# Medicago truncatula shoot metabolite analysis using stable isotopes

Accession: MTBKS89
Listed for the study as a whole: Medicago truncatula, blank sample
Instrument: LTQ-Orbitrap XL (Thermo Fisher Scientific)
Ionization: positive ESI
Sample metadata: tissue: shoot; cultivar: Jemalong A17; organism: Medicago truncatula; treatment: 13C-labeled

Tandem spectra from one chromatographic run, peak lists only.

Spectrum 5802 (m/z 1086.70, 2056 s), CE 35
# m/z	intensidad
1013.79	100.0
591.87	88.8
1003.86	85.9
942.51	80.6
1070.53	79.4
1053.08	69.6
655.53	63.5
547.62	59.9
784.28	54.8
429.07	52.6
918.80	49.4
1042.39	48.0
1044.33	47.4
608.39	41.0
609.68	36.8
1003.17	26.2
1007.92	15.4

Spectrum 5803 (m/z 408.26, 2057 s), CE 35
# m/z	intensidad
390.43	100.0
345.01	80.9
363.16	40.9
123.11	29.9
322.96	28.3
278.03	14.9
327.34	14.9
372.39	13.5
334.44	11.9
137.07	10.6
215.06	10.2
343.55	9.5
337.08	9.4
350.16	8.9
125.07	8.3
389.49	8.2
171.23	7.9
295.17	7.5
326.67	7.3
155.00	6.9
328.37	6.8
181.05	6.3
156.85	6.2
310.66	5.7
269.35	5.3
329.09	5.3
361.03	5.3
193.37	4.9

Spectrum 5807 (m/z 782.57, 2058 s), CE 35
# m/z	intensidad
723.44	100.0
722.37	41.9
764.43	39.3
763.58	37.3
520.33	35.6
621.51	29.3
737.15	27.9
502.46	22.2
632.79	16.8
639.64	15.3
640.56	12.3
598.69	11.9
750.77	11.5
662.45	10.4
641.35	10.3
599.71	10.1
486.42	10.1
738.39	9.7
696.87	8.4
584.56	8.3
705.40	8.2
736.09	7.7
694.45	6.7
571.07	6.0
487.47	5.9
610.21	5.6
676.98	5.5
295.33	5.4

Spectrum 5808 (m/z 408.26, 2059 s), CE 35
# m/z	intensidad
390.25	100.0
345.01	74.8
363.25	36.6
123.08	29.6
322.96	28.4
362.39	25.3
278.20	25.3
215.13	21.8
137.07	21.6
295.23	16.6
156.95	13.3
327.01	12.9
153.02	12.7
180.98	12.6
141.12	12.6
179.28	12.1
344.00	11.6
347.02	10.0
155.06	9.1
393.31	7.9
158.08	7.5
361.12	7.2
138.98	6.8
277.29	6.8
195.00	6.8
348.14	6.8
367.43	6.7
125.11	6.6

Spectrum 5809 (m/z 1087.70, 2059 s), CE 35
# m/z	intensidad
1044.39	100.0
1013.89	71.8
1051.23	40.4
1004.08	38.9
1013.24	37.6
1045.03	35.4
955.62	35.3
1026.58	29.6
1071.87	22.6
575.39	16.1
888.34	12.1
1020.51	11.4
727.31	10.0
852.59	9.8
920.54	9.5
1057.22	8.9
519.86	8.8
771.47	8.7
609.47	8.4
944.70	6.8
1021.58	6.2
462.54	4.9
1070.66	4.0
936.54	3.6

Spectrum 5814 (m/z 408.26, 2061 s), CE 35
# m/z	intensidad
390.43	100.0
345.34	61.7
363.11	50.1
278.24	43.0
389.82	42.5
344.62	41.4
362.37	41.2
123.07	26.3
215.00	24.1
322.97	23.4
137.06	22.5
141.09	18.9
391.57	16.8
156.99	15.2
327.05	15.2
169.16	14.1
334.71	13.2
124.98	10.9
275.48	10.1
155.04	9.7
121.17	9.7
153.19	9.6
295.09	9.5
179.21	9.5
195.23	8.8
151.16	8.8
309.51	8.7
186.92	8.1

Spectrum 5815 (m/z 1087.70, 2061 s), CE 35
# m/z	intensidad
921.68	100.0
1004.45	70.1
1044.65	69.5
987.73	69.2
611.23	64.0
1013.15	61.0
1021.20	49.4
953.57	44.8
630.79	44.3
1056.30	43.6
538.24	41.2
1013.94	37.9
519.52	36.3
922.65	34.7
564.51	34.1
639.25	31.8
751.38	31.1
960.72	30.8
520.47	28.3
701.97	27.4
952.56	26.4
1043.28	24.7
340.54	23.8
866.09	22.6
1068.98	19.7
1045.51	19.4
1057.65	17.7
969.11	15.9

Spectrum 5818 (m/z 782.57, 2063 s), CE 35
# m/z	intensidad
723.40	100.0
722.24	62.8
598.55	42.9
639.32	31.3
763.47	27.8
764.54	27.7
599.63	26.0
520.35	25.6
502.56	23.5
736.68	17.7
737.42	15.1
641.56	13.8
597.51	13.7
487.27	12.4
732.35	11.9
481.44	11.1
621.69	10.3
466.16	9.2
449.43	9.0
636.86	8.7
720.29	8.5
696.85	7.5
318.34	7.4
579.15	6.3
368.16	6.3
389.39	6.2
619.20	5.8
323.19	5.7

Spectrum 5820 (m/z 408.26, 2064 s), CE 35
# m/z	intensidad
390.35	100.0
345.16	58.7
363.38	37.8
344.46	33.6
322.82	30.4
362.72	26.0
123.00	25.8
277.74	18.6
295.45	14.7
171.18	14.4
195.19	13.5
139.13	12.5
157.15	10.6
278.38	10.6
131.16	10.5
326.82	10.4
389.75	9.5
169.13	9.4
337.47	8.8
137.04	8.5
141.02	8.2
215.28	8.2
133.07	7.7
336.20	7.6
335.21	7.5
155.14	7.3
281.21	7.0
177.43	6.7

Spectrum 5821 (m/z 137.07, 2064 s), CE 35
# m/z	intensidad
89.97	100.0
120.05	5.9
95.04	5.3
118.97	4.9
80.98	3.0

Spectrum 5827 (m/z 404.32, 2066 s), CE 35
# m/z	intensidad
341.23	100.0
359.06	28.8
323.24	5.0

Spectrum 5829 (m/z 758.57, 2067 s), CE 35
# m/z	intensidad
599.46	100.0
600.53	47.9
601.39	12.7
712.53	10.0
713.49	9.9
711.32	9.3
740.35	7.2
738.69	6.1
496.44	6.0
739.49	4.4
504.80	3.6
677.58	3.3
575.43	3.2
710.24	3.2
741.54	3.1

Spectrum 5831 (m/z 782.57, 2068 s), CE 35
# m/z	intensidad
723.58	100.0
722.57	56.8
764.41	49.2
638.62	34.2
621.67	33.4
502.36	27.3
599.70	26.8
737.59	25.4
696.80	24.4
721.66	20.2
639.64	19.7
641.53	18.0
735.85	16.8
763.56	13.8
738.93	12.2
520.29	11.8
597.90	11.1
429.41	9.3
587.33	9.3
598.90	9.1
719.69	8.8
526.35	8.2
759.63	7.8
408.37	7.7
235.10	7.4
613.52	7.3
679.37	7.0
646.81	6.9

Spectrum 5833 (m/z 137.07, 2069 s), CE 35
# m/z	intensidad
89.98	100.0
120.01	6.5
95.07	6.0
118.89	3.5
90.94	3.3

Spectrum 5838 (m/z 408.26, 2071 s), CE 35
# m/z	intensidad
390.32	100.0
344.96	72.8
123.08	39.8
363.06	29.2
323.02	17.2
137.20	15.7
141.26	14.0
157.16	14.0
327.11	13.9
215.18	13.0
125.02	11.7
169.02	11.3
295.11	10.2
334.34	9.3
278.19	9.0
328.57	8.8
177.12	8.2
159.25	7.6
208.72	7.0
360.77	6.8
152.98	6.8
337.38	6.6
385.25	6.2
239.41	6.1
163.21	6.1
296.91	6.0
147.28	5.7
135.14	5.6

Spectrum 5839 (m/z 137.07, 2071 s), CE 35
# m/z	intensidad
89.96	100.0
119.96	6.8
95.07	5.1
119.03	3.8

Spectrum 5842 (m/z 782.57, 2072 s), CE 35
# m/z	intensidad
723.25	100.0
722.18	74.6
764.63	33.7
763.94	29.3
641.33	28.4
520.53	25.9
502.48	25.4
621.63	24.8
763.30	15.1
525.72	15.0
597.49	11.7
598.54	9.8
638.65	9.6
736.40	9.3
719.45	9.0
599.42	8.9
457.47	8.4
601.43	8.3
615.10	7.6
737.46	6.8
528.42	6.8
697.05	6.5
559.18	6.4
640.03	6.3
740.01	6.3
750.50	6.1
720.80	5.7
679.98	5.6

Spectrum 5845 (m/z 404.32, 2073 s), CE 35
# m/z	intensidad
341.31	100.0
359.11	24.3
323.29	5.0

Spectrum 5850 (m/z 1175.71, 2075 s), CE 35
# m/z	intensidad
1133.35	100.0
481.57	99.3
566.20	70.0
1168.74	41.4
1093.11	37.3
1043.99	30.9
1010.30	30.1
614.24	27.5
1116.86	24.2
426.37	23.6
343.20	21.8
1027.47	21.8
1112.38	20.6
567.67	20.5
662.22	19.4
608.59	18.8
1030.88	18.7
982.42	18.2
1134.12	17.6
555.56	15.7
1113.80	15.3
1058.46	14.2
569.52	10.4
1158.14	8.0
373.23	7.4
900.64	6.6
447.58	5.7
1159.69	5.7

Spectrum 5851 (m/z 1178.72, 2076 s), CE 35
# m/z	intensidad
1134.36	100.0
414.43	71.0
609.29	49.3
1116.30	47.8
762.86	30.1
1092.88	29.6
1101.73	25.8
1099.71	20.0
1120.27	18.9
525.22	16.1
1041.69	16.1
1133.49	14.1
992.98	14.1
1057.86	12.7
614.23	11.4
738.30	9.9
481.04	7.9
1116.94	7.6
625.45	7.4
584.14	4.9
740.02	3.8

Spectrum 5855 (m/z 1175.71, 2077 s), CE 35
# m/z	intensidad
1114.90	100.0
1132.64	94.7
1117.15	90.8
1142.55	59.6
843.65	41.7
1159.56	41.6
786.54	40.9
1072.72	36.8
848.97	35.5
1133.50	34.7
742.06	33.8
559.25	28.6
1089.79	26.6
1088.83	23.7
1101.74	21.7
1007.16	21.0
1014.73	19.2
828.87	19.0
1099.63	19.0
593.32	10.4
1011.71	10.0

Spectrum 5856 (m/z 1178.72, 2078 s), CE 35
# m/z	intensidad
1059.95	100.0
918.17	57.6
563.55	52.9
1074.77	38.4
764.66	37.8
1134.40	33.4
916.64	27.1
606.50	25.6
1116.65	24.3
492.35	23.1
1097.48	21.9
1132.90	18.1
1125.45	17.2
1010.61	16.7
1089.06	13.6
780.55	12.7
944.86	9.1

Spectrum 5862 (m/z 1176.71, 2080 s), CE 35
# m/z	intensidad
990.52	100.0
1134.39	76.8
1133.56	75.9
1120.23	71.4
574.49	67.8
842.41	67.3
693.66	61.8
753.08	60.4
976.41	54.3
1114.60	53.1
610.29	48.8
1160.83	42.9
1169.38	41.6
860.55	33.2
599.23	28.5
1099.41	23.9
353.35	22.1
1032.55	22.1
1022.24	16.7
823.71	15.3
580.57	13.1
1008.44	12.7

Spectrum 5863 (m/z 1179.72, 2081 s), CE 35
# m/z	intensidad
1135.11	100.0
1123.94	91.4
1101.61	79.2
1102.94	67.5
1079.04	66.2
1132.39	64.3
898.49	62.1
945.73	51.5
973.62	50.6
1134.23	50.3
1133.44	48.1
870.17	45.8
1150.89	37.0
941.42	28.8
1161.28	25.7
1075.48	22.6
521.61	20.9
917.37	20.0
713.39	19.2
1060.72	17.2
833.44	13.8
1066.12	12.4
999.96	11.5
1014.91	10.1
1121.65	9.2

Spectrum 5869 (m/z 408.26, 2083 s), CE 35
# m/z	intensidad
390.34	100.0
345.19	82.6
363.25	41.0
123.10	23.6
322.99	21.7
362.45	18.4
137.13	12.9
179.15	11.4
278.13	11.4
334.25	10.3
141.14	10.2
212.91	9.4
399.33	9.3
273.18	9.2
187.19	9.1
372.43	9.1
391.23	9.0
156.98	8.8
193.20	8.5
332.53	8.0
119.05	7.6
169.16	7.4
265.42	7.1
155.02	7.1
367.15	7.1
344.09	7.0
350.47	7.0
124.94	6.9

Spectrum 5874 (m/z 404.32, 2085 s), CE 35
# m/z	intensidad
341.20	100.0
359.27	23.8
323.28	6.3
386.32	4.6
358.39	4.6

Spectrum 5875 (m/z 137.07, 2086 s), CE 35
# m/z	intensidad
89.97	100.0
119.97	6.0
95.05	5.4
118.95	3.9
90.97	3.2

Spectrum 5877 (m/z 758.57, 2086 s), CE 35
# m/z	intensidad
599.43	100.0
600.47	36.1
601.61	11.6
740.56	10.1
713.72	5.0
712.66	4.9
496.58	3.9
711.67	3.7
738.31	3.6
739.47	3.5
616.27	3.3

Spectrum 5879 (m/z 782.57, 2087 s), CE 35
# m/z	intensidad
723.36	100.0
722.41	78.2
764.37	68.1
621.49	40.9
639.56	35.3
763.41	28.4
638.63	20.4
502.42	19.7
721.66	17.2
599.38	13.7
598.46	13.6
719.34	13.1
640.52	12.6
520.44	11.4
622.51	11.2
701.39	8.5
737.60	7.7
597.49	6.5
684.57	6.5
581.33	6.0
704.89	5.5
738.57	5.3
370.34	5.3
619.23	4.8
735.42	4.7
696.68	4.6
765.13	4.0
447.55	4.0

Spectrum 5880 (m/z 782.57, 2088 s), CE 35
# m/z	intensidad
765.53	100.0
724.74	47.7
640.44	45.3
622.72	26.7
738.69	18.2
642.43	16.4
747.50	14.5
254.36	13.8
600.49	12.1
698.20	12.0
715.81	11.6
502.17	11.0
748.22	10.9
755.56	10.7
650.50	10.5
723.28	10.4
457.56	9.4
596.68	9.2
426.88	9.1
750.48	8.4
503.55	8.4
766.63	8.3
654.49	8.1
530.74	7.8
599.70	6.9
620.50	6.7
456.49	6.6
653.26	6.5
